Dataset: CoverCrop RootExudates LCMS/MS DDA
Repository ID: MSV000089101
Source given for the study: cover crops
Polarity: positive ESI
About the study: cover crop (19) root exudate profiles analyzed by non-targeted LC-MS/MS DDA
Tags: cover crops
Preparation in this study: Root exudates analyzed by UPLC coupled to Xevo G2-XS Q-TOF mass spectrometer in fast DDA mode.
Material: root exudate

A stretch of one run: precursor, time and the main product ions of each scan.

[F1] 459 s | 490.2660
# LARGE (over 30%)
104.107, 184.075
# MEDIUM (10 to 30%)
105.107, 449.198
# SMALL (up to 10%)
121.102, 130.074, 204.072, 249.157, 250.168, 255.177, 314.161, 323.041, 403.284, 432.202

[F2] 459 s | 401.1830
# LARGE (over 30%)
69.072, 111.078, 172.983, 199.084, 217.100, 259.097, 273.193, 275.112, 278.190, 295.122, 366.277
# MEDIUM (10 to 30%)
113.066, 147.089, 374.112

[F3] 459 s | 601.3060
# LARGE (over 30%)
601.307
# MEDIUM (10 to 30%)
160.070, 355.137
# SMALL (up to 10%)
144.062, 145.048, 263.149, 321.155, 371.186, 445.771, 542.755, 543.611, 556.797, 586.551, 592.311

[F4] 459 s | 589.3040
# LARGE (over 30%)
589.296
# MEDIUM (10 to 30%)
137.137, 160.075, 219.153, 227.140, 229.043, 255.086, 304.133, 373.222, 379.055, 383.211, 385.151, 415.229, 465.750

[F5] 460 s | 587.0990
# LARGE (over 30%)
160.081, 193.051, 207.069, 208.082, 215.031, 229.050, 576.762
# MEDIUM (10 to 30%)
171.003, 181.119, 205.105, 229.043, 386.227, 440.248, 557.218

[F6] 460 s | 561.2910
# LARGE (over 30%)
160.080, 181.129, 184.066, 239.144, 277.095, 279.137, 331.170, 375.313, 403.113, 413.216, 463.851, 478.736, 515.799, 543.308

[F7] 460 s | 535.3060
# LARGE (over 30%)
292.196, 496.169, 535.312
# MEDIUM (10 to 30%)
209.114, 256.189, 292.184, 348.219, 377.141, 386.174, 423.117, 431.106, 456.140, 487.199, 495.131

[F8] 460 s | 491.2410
# LARGE (over 30%)
140.071, 160.079, 175.087, 235.109, 298.109, 304.222, 317.085, 323.200, 353.193, 381.099, 386.104, 406.714, 473.291
# MEDIUM (10 to 30%)
173.067

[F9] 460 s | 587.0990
# LARGE (over 30%)
175.142, 193.052, 207.067, 215.033, 229.050, 399.102, 491.339, 569.235
# MEDIUM (10 to 30%)
315.198, 326.084, 466.347, 471.267, 498.208, 541.261

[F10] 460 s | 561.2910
# LARGE (over 30%)
111.088, 160.078, 161.077, 389.170, 393.166, 427.659, 439.306, 449.744, 484.318, 498.216, 517.257, 529.289, 531.248, 543.305

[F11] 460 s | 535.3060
# LARGE (over 30%)
292.190, 430.197, 535.305
# MEDIUM (10 to 30%)
119.086, 173.125, 338.217, 348.223, 371.139, 388.181, 393.230, 438.197, 473.283, 517.263, 517.286

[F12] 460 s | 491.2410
# LARGE (over 30%)
98.075, 123.082, 139.078, 160.081, 181.080, 197.072, 238.090, 241.107, 268.227, 295.152, 375.213, 394.282, 409.254, 433.255
